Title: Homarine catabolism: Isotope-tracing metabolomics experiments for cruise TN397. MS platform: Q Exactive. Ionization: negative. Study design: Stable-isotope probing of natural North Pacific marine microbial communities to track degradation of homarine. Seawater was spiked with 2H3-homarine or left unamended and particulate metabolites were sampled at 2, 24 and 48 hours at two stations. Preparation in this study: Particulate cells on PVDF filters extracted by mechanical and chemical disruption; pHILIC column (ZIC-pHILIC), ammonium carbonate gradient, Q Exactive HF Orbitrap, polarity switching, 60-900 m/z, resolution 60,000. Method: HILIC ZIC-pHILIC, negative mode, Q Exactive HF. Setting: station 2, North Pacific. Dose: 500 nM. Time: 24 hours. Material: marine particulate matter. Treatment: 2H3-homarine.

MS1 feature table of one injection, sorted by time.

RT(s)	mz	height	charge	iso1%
547	210.0782	4.7e4	-	-
548	185.0826	5.2e4	-	-
549	61.0362	5.2e4	-	-
551	289.0698	6.3e4	-	-
552	140.0456	6.6e4	-	-
552	148.0620	4.5e4	-	-
553	109.0396	5.4e5	-	-
553	91.0290	4.2e5	-	-
553	172.0276	1.2e5	-	-
553	195.0438	5.7e4	-	-
553	186.0434	5.2e4	-	-
553	131.0008	4.8e4	-	-
554	94.0036	4.7e4	-	-
555	216.0987	5.3e4	-	-
556	90.0086	1.6e5	-	-
556	259.1301	8.0e4	-	-
556	175.0717	4.8e4	-	-
556	200.0937	4.4e4	-	-
556	182.0928	4.4e4	-	-
557	93.0334	9.7e4	-	-
558	61.0174	1.6e5	-	-
558	73.0157	4.8e4	-	-
559	61.0271	4.5e4	-	-
564	109.0396	5.8e5	-	-
564	91.0290	4.7e5	-	-
564	78.9177	3.7e5	-	-
565	61.0011	1.7e5	-	-
565	96.9210	7.6e4	-	-
566	80.9640	3.2e5	-	-
566	185.9489	4.4e4	-	-
568	248.0536	2.7e5	-	-
569	156.9969	1.2e5	-	-
570	152.9949	3.0e5	-	-
570	162.0766	8.7e4	-	-
571	259.9362	6.7e4	-	-
573	124.0506	1.7e5	-	-
573	61.0010	1.5e5	-	-
574	65.9973	1.7e5	-	-
574	80.0242	1.0e5	-	-
575	156.0044	1.1e5	-	-
575	136.8907	6.9e4	-	-
576	114.0549	1.4e5	-	-
577	180.0660	7.8e4	-	-
578	480.9093	4.4e4	-	-
579	257.9391	1.9e5	-	-
581	89.9685	3.1e5	-	-
582	187.0971	6.3e4	-	-
583	80.9157	3.1e5	-	-
583	78.9177	2.7e5	-	-
583	318.0612	1.0e5	-	-
583	282.0845	8.8e4	-	-
584	94.9239	3.5e5	-	-
584	61.0175	1.7e5	-	-
585	74.9390	3.7e5	-	-
586	87.0440	1.3e5	-	-
587	108.9187	1.0e5	-	-
588	109.0396	4.0e5	-	-
588	99.0187	9.7e4	-	-
588	131.8889	4.8e4	-	-
589	132.0292	6.0e4	-	-
589	116.0010	5.5e4	-	-
590	168.0328	4.8e4	-	-
595	105.0182	1.0e5	-	-
597	91.0290	2.6e5	-	-
597	450.1400	1.9e5	1	27
597	162.0956	1.2e5	-	-
597	414.1633	9.8e4	-	-
597	143.0453	7.8e4	-	-
598	61.0012	1.2e5	-	-
598	149.0449	9.3e4	-	-
599	76.9868	2.5e5	-	-
599	66.0085	2.3e5	-	-
601	89.9685	4.7e5	-	-
601	167.0124	3.2e5	-	-
601	155.0106	2.9e5	-	-
602	99.0188	1.0e5	-	-
602	291.0668	9.8e4	-	-
602	164.0380	5.6e4	-	-
604	289.0698	2.7e5	-	-
604	202.0403	1.5e5	-	-
604	204.0374	9.7e4	-	-
605	168.0603	6.5e4	-	-
606	166.0634	1.7e5	-	-
606	127.9423	7.2e4	-	-
607	110.9249	1.7e5	-	-
607	187.0608	1.5e5	-	-
609	595.4977	6.3e4	-	-
610	74.9390	5.8e5	-	-
611	61.0012	6.8e4	-	-
615	61.0170	1.4e5	-	-
615	458.9958	4.8e4	-	-
616	94.9239	3.6e5	-	-
616	327.1201	7.3e4	-	-
616	93.0195	6.3e4	-	-
617	250.0488	7.9e4	-	-
617	112.0141	7.3e4	-	-
617	410.9849	6.4e4	-	-
617	110.9157	5.6e4	-	-
618	490.4902	7.6e4	-	-
618	695.3335	6.3e4	-	-
618	146.9661	5.0e4	-	-
618	836.0093	4.7e4	-	-
618	543.4934	4.6e4	-	-
619	245.1142	8.3e4	-	-
619	570.9928	4.7e4	-	-
619	840.0042	4.3e4	-	-
620	112.9982	1.9e5	-	-
620	196.0741	4.3e4	-	-
621	836.6741	5.5e4	-	-
621	154.9930	4.6e4	-	-
622	90.0086	1.7e5	-	-
622	327.4859	8.7e4	-	-
622	99.0187	8.6e4	-	-
623	91.0290	2.8e5	-	-
623	123.9482	2.3e5	-	-
623	383.4848	7.2e4	-	-
624	838.0060	6.5e4	-	-
627	167.0202	7.8e4	-	-
627	436.4878	6.6e4	-	-
627	99.0187	9.0e4	-	-
627	61.0010	7.6e4	-	-
627	352.9889	5.2e4	-	-
628	91.9656	1.3e5	-	-
628	199.9697	9.6e4	-	-
628	306.0889	4.8e4	-	-
628	116.0706	4.5e4	-	-
628	438.4849	4.5e4	-	-
628	500.3225	4.5e4	-	-
629	197.9727	4.2e5	-	-
629	125.9453	2.9e5	-	-
629	108.9187	1.9e5	-	-
629	355.9845	1.8e5	-	-
629	464.9865	1.6e5	1	30
629	460.9926	1.3e5	-	-
629	127.9424	9.7e4	-	-
629	694.6677	5.5e4	-	-
630	160.0607	4.8e5	1	7
630	145.0689	3.2e5	-	-
630	303.9798	2.0e5	-	-
630	119.0894	1.9e5	-	-
630	356.9831	1.6e5	-	-
630	299.9857	1.2e5	-	-
630	127.0502	1.1e5	-	-
630	270.1117	7.6e4	-	-
630	596.4965	7.1e4	-	-
630	353.9877	6.0e4	-	-
630	491.4884	5.9e4	-	-
630	598.4934	5.7e4	-	-
630	568.9956	5.6e4	-	-
630	165.0398	4.9e4	-	-
630	695.9997	4.7e4	-	-
631	277.0930	2.1e5	1	13
631	305.9770	1.0e5	-	-
631	597.4950	8.8e4	-	-
631	411.9833	8.1e4	1	25
631	142.0500	7.0e4	-	-
631	162.0733	6.9e4	-	-
631	203.0558	6.5e4	-	-
631	498.9908	6.3e4	-	-
631	252.9735	5.9e4	-	-
631	384.4833	5.6e4	-	-
632	94.9239	3.6e5	-	-
632	357.9816	1.1e5	-	-
632	461.9913	9.4e4	-	-
632	489.4910	7.4e4	-	-
632	624.9950	6.8e4	-	-
632	694.0015	5.5e4	-	-
632	783.0049	4.9e4	-	-
632	513.9957	4.5e4	-	-
632	838.6718	4.3e4	-	-
633	99.0187	7.5e4	-	-
633	569.9943	6.4e4	-	-
633	161.0825	5.6e4	-	-
633	148.8628	5.1e4	-	-
633	111.9257	4.3e4	-	-
633	116.0010	4.3e4	-	-
634	462.9897	2.0e5	-	-
634	106.9216	1.8e5	-	-
634	250.9764	1.6e5	-	-
634	332.4788	6.4e4	-	-
634	435.4892	5.5e4	-	-
634	488.4929	5.3e4	-	-
635	144.9690	3.7e5	-	-
635	123.9483	2.6e5	-	-
635	301.9827	2.6e5	-	-
635	328.4844	2.0e5	-	-
635	354.9860	1.8e5	-	-
635	329.4829	1.7e5	-	-
635	409.9862	1.5e5	-	-
635	330.4815	1.4e5	-	-
635	463.9879	1.1e5	-	-
635	407.9892	1.1e5	-	-
635	331.4800	1.0e5	-	-
635	358.9801	8.9e4	-	-
635	345.1306	7.6e4	-	-
635	623.9965	7.2e4	-	-
635	437.4864	7.1e4	-	-
635	516.9909	6.2e4	-	-
635	408.9877	6.1e4	-	-
635	466.9837	6.1e4	-	-
635	544.4912	5.6e4	-	-
635	542.4949	5.4e4	-	-
635	381.4878	5.3e4	-	-
635	837.0075	4.4e4	-	-
636	246.9822	1.5e5	-	-
636	517.9902	8.7e4	1	52
636	622.9977	6.9e4	-	-
636	621.9995	5.3e4	-	-
636	625.9939	4.8e4	-	-
636	599.4918	4.3e4	-	-
637	109.0396	4.5e5	-	-
637	122.0349	2.3e5	-	-
637	146.8658	1.6e5	-	-
637	99.0188	9.0e4	-	-
637	200.0938	8.0e4	-	-
637	382.4861	7.4e4	-	-
637	135.0666	7.4e4	-	-
637	179.0561	6.0e4	-	-
637	108.0385	5.8e4	-	-
637	142.0402	4.6e4	-	-
637	185.0826	4.5e4	-	-
638	144.8688	1.4e5	-	-
638	515.9928	9.5e4	-	-
638	96.9210	7.5e4	-	-
638	307.1037	6.3e4	-	-
639	174.0765	5.6e5	1	7
639	92.9269	5.4e5	-	-
640	110.9249	3.4e5	-	-
640	104.0243	6.4e4	-	-
641	94.9239	3.8e5	-	-
641	305.0879	1.2e5	-	-
641	114.9192	6.3e4	-	-
641	132.8668	5.8e4	-	-
642	184.0068	2.5e5	-	-
642	128.8996	8.4e4	-	-
643	112.9220	2.5e5	-	-
643	95.9790	2.2e5	-	-
643	189.0875	8.8e4	-	-
643	99.0187	8.7e4	-	-
644	118.0499	3.7e5	-	-
644	126.9025	1.2e5	-	-
644	164.0457	7.0e4	-	-
644	100.9699	6.8e4	-	-
644	158.0464	4.5e4	-	-
645	131.0353	3.0e5	-	-
645	90.0086	1.7e5	-	-
645	92.9588	1.5e5	-	-
645	111.0188	1.3e5	-	-
645	134.8826	1.1e5	-	-
645	225.0891	5.4e4	-	-
645	186.0434	4.6e4	-	-
646	130.9563	3.7e5	-	-
646	155.9103	3.2e5	-	-
646	122.0349	2.6e5	-	-
646	157.9074	2.6e5	-	-
646	217.9298	1.7e5	-	-
646	79.9562	1.6e5	-	-
646	99.0188	1.5e5	-	-
646	286.9121	1.4e5	-	-
646	219.9269	1.3e5	-	-
646	80.0242	1.1e5	-	-
646	181.9654	8.8e4	-	-
646	162.0772	8.5e4	-	-
646	330.9192	7.3e4	-	-
646	94.9559	6.7e4	-	-
646	135.8938	5.9e4	-	-
646	216.0889	5.1e4	-	-
646	96.9182	5.1e4	-	-
646	191.0191	5.0e4	-	-
646	97.0184	4.8e4	-	-
646	201.0774	4.7e4	-	-
647	134.8937	3.5e5	-	-
647	132.9533	1.6e5	-	-
647	136.8907	9.6e4	-	-
647	74.9607	6.6e4	-	-
647	99.0076	5.3e4	-	-
647	215.0326	5.2e4	-	-
647	211.9309	4.8e4	-	-
647	210.0783	4.5e4	-	-
648	210.9313	5.5e5	-	-
648	209.9338	1.5e5	-	-
648	169.8333	9.1e4	-	-
648	167.8360	6.5e4	-	-
648	125.0057	6.2e4	-	-
648	124.0579	4.6e4	-	-
649	217.0481	2.1e5	-	-
649	88.0393	7.1e4	-	-
649	61.0430	4.4e4	-	-
649	378.1079	4.2e4	-	-
649	330.0612	1.5e5	-	-
649	97.0396	1.3e5	-	-
649	219.0453	8.7e4	-	-
649	108.9364	6.2e4	-	-
649	288.1203	4.7e4	-	-
650	84.0079	1.7e5	-	-
650	61.0269	8.2e4	-	-
651	183.0518	6.2e4	-	-
651	168.0493	4.7e4	-	-
651	204.0509	4.3e4	-	-
652	74.9926	5.0e5	-	-
654	136.0506	2.9e5	-	-
654	181.0712	9.9e4	-	-
654	137.0347	7.6e4	-	-
654	68.0242	4.4e4	-	-
655	195.0506	1.4e5	-	-
656	214.0796	7.2e4	-	-
656	157.0113	5.9e4	-	-
656	115.0058	4.4e4	-	-
657	61.0272	8.8e4	-	-
658	152.9704	4.4e4	-	-
660	90.9702	5.1e5	-	-
660	321.0495	2.9e5	-	-
660	95.9750	2.7e5	-	-
660	154.0614	2.0e5	-	-
660	165.0397	1.9e5	-	-
660	61.0027	1.3e5	-	-
660	167.0569	7.6e4	-	-
661	86.0236	2.8e5	-	-
661	122.0349	2.5e5	-	-
661	164.0458	5.8e4	-	-
661	201.0777	5.5e4	-	-
662	148.9610	6.3e4	-	-
662	158.0463	5.3e4	-	-
662	225.0891	5.3e4	-	-
662	174.0666	5.1e4	-	-
662	77.9684	5.0e4	-	-
662	193.0172	5.0e4	-	-
662	156.0559	4.4e4	-	-
663	95.9790	5.2e5	-	-
663	145.0134	1.3e5	-	-
663	61.0360	9.6e4	-	-
663	140.9646	5.7e4	-	-
663	143.0704	5.2e4	-	-
665	101.0233	2.2e5	-	-
666	280.1040	3.4e5	-	-
666	214.0807	9.3e4	-	-
667	90.9702	5.2e5	-	-
667	141.0006	8.0e4	-	-
668	122.0349	2.4e5	-	-
668	110.0237	6.5e4	-	-
668	165.0774	6.3e4	-	-
668	93.0195	5.4e4	-	-
669	85.0283	3.0e5	-	-
669	237.0615	9.2e4	-	-
669	185.0825	6.6e4	-	-
669	150.0300	6.0e4	-	-
669	116.0343	5.3e4	-	-
669	94.0400	4.4e4	-	-
670	210.0592	1.1e5	-	-
670	143.0342	7.0e4	-	-
670	82.9598	6.4e4	-	-
670	137.0459	5.6e4	-	-
670	61.2216	5.1e4	-	-
671	61.0174	3.3e5	-	-
671	331.1150	1.9e5	-	-
671	191.0557	1.9e5	-	-
672	105.0447	4.7e5	-	-
672	148.0508	4.2e5	-	-
672	122.0349	3.9e5	-	-
672	97.0396	2.8e5	-	-
672	99.0188	2.6e5	-	-
672	65.9974	2.5e5	-	-
672	76.9868	1.9e5	-	-
672	72.9919	1.5e5	-	-
672	76.0028	1.3e5	-	-
672	135.0667	1.1e5	-	-
672	250.1295	1.0e5	-	-
672	173.0825	1.0e5	-	-
672	146.0352	8.7e4	-	-
672	94.0036	8.4e4	-	-
672	84.0272	8.3e4	-	-
672	162.0778	8.1e4	-	-
672	200.0938	7.2e4	-	-
672	120.0193	6.8e4	-	-
672	174.0777	6.1e4	-	-
672	191.0932	5.6e4	-	-
672	68.0242	5.3e4	-	-
672	88.9869	4.3e4	-	-
673	86.0236	2.8e5	-	-
673	108.0192	2.2e5	-	-
673	67.0289	1.4e5	-	-
673	61.0098	4.5e4	-	-
674	312.1304	4.6e5	1	17
674	178.0364	1.1e5	-	-
674	286.1065	1.1e5	-	-
674	215.0326	7.4e4	-	-
674	236.1139	5.8e4	-	-
674	145.0687	3.0e5	-	-
675	195.0505	4.7e5	-	-
675	173.0449	2.5e5	-	-
675	146.0751	1.4e5	-	-
675	101.0789	6.8e4	-	-
675	204.0885	4.6e4	-	-
676	202.0730	9.3e4	-	-
676	119.0604	8.3e4	-	-
676	151.0617	5.3e4	-	-
676	210.0783	5.1e4	-	-
676	80.0106	4.7e4	-	-
676	151.0505	4.6e4	-	-
677	128.0343	1.6e5	-	-
